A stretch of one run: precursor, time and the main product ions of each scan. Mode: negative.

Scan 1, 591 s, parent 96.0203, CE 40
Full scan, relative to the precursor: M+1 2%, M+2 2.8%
96.0208 100
69.0098 2
82.3882 2
53.6403 1

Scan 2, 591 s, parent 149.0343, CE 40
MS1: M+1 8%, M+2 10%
149.0355 100
66.0103 49
82.2377 28

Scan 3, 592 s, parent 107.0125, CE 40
54.4728 100
55.3180 100
105.2977 94

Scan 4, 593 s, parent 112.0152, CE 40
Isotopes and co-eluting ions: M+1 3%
112.0158 100
64.8690 6

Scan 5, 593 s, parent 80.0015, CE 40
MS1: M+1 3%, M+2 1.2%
80.0020 100
63.5187 18
68.2773 15
55.2456 14

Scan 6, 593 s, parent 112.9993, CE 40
55.6017 100
85.4396 95

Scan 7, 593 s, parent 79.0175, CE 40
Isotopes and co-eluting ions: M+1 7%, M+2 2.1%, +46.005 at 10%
79.0180 100
64.5084 10

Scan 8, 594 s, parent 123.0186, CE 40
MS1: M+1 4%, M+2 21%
123.0201 100
115.2679 73
55.4215 64

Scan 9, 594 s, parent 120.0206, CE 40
93.0211 100
66.0101 14
65.0147 3

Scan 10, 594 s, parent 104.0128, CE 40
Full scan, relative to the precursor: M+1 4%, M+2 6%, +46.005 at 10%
104.0137 100
78.3195 34
75.2024 31
68.8285 30

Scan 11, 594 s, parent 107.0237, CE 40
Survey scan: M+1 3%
107.0246 100
66.0102 62

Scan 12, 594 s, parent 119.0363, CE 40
66.0100 100
119.0367 45
92.0135 28
93.0213 26
104.0281 8

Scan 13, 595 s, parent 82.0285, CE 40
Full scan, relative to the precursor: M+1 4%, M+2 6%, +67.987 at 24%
82.0289 100
73.8902 10
70.3221 9

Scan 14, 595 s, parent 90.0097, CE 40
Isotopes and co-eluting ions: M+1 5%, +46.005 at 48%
90.0102 100
54.5855 13
69.3522 13
63.4262 12

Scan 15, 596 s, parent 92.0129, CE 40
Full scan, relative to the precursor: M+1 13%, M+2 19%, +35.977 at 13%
66.0101 100
65.0150 50
79.2233 18

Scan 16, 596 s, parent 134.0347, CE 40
66.0102 100
107.0246 44
134.0358 34
93.0213 9
59.0623 6

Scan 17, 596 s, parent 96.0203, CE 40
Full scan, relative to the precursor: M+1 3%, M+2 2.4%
96.0208 100

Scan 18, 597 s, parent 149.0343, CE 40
93.0216 100
66.7382 93
72.3936 87
89.1831 82
51.2848 79

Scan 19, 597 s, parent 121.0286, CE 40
94.0246 100
93.0212 61
94.0179 30
65.0147 24

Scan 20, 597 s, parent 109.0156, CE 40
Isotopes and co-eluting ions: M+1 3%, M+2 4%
109.0163 100
68.7245 20
66.0102 17
67.2440 17

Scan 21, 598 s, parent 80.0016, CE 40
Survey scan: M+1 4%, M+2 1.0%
80.0019 100
65.4595 19
50.2275 16

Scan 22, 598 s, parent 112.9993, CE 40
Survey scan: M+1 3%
113.0002 100
79.9092 87
110.7255 77

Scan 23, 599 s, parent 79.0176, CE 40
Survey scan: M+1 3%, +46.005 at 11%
79.0180 100

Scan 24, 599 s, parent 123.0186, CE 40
111.1293 100
83.4549 90
103.3394 82

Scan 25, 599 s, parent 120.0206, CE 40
93.0212 100
66.0101 13

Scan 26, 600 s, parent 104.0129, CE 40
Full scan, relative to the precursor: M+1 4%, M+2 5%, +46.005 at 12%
104.0136 100
61.3109 27
67.2143 27

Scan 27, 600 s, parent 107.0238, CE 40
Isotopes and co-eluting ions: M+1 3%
107.0244 100
66.0100 66

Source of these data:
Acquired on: Thermo Orbitrap Exploris 120
Preparation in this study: Cells extracted with cold 80% methanol, sonicated, dried under nitrogen and reconstituted. HILIC ( Atlantis Premier BEH Z-HILIC) on Orbitrap Exploris 120, negative ESI, m/z 70-1050, MS2 HCD.
Run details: run type: pooled QC; chromatography: HILIC; Atlantis Premier BEH Z-HILIC Column (2.1 × 100 mm, 1.7 μm); material: Colon
Data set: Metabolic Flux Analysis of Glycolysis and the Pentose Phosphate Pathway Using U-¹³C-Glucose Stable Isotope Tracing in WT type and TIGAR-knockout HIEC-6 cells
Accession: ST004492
